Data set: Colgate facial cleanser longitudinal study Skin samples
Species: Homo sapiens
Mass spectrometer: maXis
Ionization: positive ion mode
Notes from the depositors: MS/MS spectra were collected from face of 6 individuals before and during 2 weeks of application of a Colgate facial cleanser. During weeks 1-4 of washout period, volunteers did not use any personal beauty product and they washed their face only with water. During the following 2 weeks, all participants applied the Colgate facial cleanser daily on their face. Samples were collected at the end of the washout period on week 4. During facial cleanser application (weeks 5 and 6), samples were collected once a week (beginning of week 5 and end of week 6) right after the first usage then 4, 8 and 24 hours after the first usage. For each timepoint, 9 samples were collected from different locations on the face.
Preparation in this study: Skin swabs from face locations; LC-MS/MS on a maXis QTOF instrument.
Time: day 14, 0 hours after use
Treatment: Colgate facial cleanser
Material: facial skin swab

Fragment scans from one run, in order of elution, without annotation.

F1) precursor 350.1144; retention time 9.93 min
      m/z    I(rel)
-------------------
 210.0144      0.02
 227.0381      0.05
 228.0225      0.07
 229.0158      0.06
 268.0623      1.00
 269.0619      0.06
 270.0591      0.19
 309.0872      0.70
 310.0914      0.15
 311.0867      0.26

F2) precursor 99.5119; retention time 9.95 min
      m/z    I(rel)
-------------------
  78.9987      0.50
  84.9472      1.00
  88.9997      0.51

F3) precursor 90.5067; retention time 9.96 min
      m/z    I(rel)
-------------------
  87.5046      0.65
  88.0061      0.95
  88.5040      1.00
  89.0026      0.96

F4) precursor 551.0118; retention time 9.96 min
      m/z    I(rel)
-------------------
  95.0114      0.81
 115.9611      1.00
 117.9562      0.37
 133.9717      0.62
 166.9461      0.44
 229.9233      0.56
 433.9370      0.34
 509.9906      0.29
 538.0000      0.37
 543.9619      0.34

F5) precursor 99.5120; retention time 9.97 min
      m/z    I(rel)
-------------------
  79.9995      0.89
  88.0047      0.81
  89.0026      1.00
  93.9464      0.87
  97.0040      0.29
  97.9550      0.79
  98.0045      0.75

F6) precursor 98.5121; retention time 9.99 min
      m/z    I(rel)
-------------------
  77.9978      0.53
  87.0061      1.00
  92.9490      0.46
  97.0094      0.34

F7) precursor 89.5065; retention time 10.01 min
      m/z    I(rel)
-------------------
  86.9267      0.05
  87.0040      1.00
  88.0059      0.05
